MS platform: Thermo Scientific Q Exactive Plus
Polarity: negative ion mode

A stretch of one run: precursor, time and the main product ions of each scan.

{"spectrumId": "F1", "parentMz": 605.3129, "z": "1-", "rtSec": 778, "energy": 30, "peaks": [[537.3256,10000],[538.3287,1394],[605.3124,2471]]}

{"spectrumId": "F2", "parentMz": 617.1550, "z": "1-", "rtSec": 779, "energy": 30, "peaks": [[371.0885,1426],[373.0641,1846],[411.1014,1783],[431.1068,4607],[451.1162,2542],[465.3024,1282],[617.1531,10000]]}

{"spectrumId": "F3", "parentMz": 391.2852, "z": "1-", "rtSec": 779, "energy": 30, "peaks": [[373.2750,68],[391.2852,10000]]}

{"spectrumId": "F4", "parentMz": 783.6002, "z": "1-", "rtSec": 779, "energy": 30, "peaks": [[391.2851,10000],[392.2885,1282],[409.2957,646],[783.6006,764]]}

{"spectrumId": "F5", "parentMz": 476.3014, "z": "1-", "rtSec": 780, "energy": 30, "peaks": [[61.9883,2805],[78.9590,321],[84.0090,10000]]}

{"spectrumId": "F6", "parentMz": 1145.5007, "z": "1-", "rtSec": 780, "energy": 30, "peaks": [[537.3253,10000],[538.3291,1073]]}

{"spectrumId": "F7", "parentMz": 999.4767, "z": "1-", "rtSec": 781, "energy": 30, "peaks": [[222.9424,348],[391.2853,10000],[391.3350,480],[392.2886,1439],[409.2967,1156],[772.6028,391]]}

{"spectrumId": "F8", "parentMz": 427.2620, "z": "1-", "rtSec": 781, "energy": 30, "peaks": [[50.0203,7692],[152.1235,10000],[189.2062,8874],[239.1987,8462],[411.9131,9252]]}

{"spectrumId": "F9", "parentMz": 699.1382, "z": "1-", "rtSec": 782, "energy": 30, "peaks": [[67.8993,1681],[67.9034,2534],[355.0548,1160],[359.0317,619],[375.0632,634],[379.0395,1143],[395.0670,654],[399.0458,1298],[415.0745,784],[419.0527,1190],[439.0604,820],[459.0661,1334],[479.0717,2295],[499.0783,1450],[519.0808,1232],[523.2159,554],[559.0948,879],[574.3762,603],[579.1027,981],[599.1050,689],[679.1309,1451],[699.1387,10000]]}

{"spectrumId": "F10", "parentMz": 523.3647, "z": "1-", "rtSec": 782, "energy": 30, "peaks": [[90.9881,327],[96.9602,1138],[152.9961,357],[201.0490,365],[223.0864,512],[334.0468,382],[505.3535,1032],[523.3704,10000]]}

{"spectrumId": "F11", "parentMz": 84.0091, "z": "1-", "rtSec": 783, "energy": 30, "peaks": [[56.5435,1202],[60.5152,1236],[67.9992,10000],[78.7544,1332]]}

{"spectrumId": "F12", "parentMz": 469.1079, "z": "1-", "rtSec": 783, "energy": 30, "peaks": [[54.8960,6357],[94.9379,5031],[96.9598,6193],[153.8849,6112],[168.1830,6391],[173.2244,5873],[241.2174,10000],[328.2841,6665],[433.2399,7224]]}
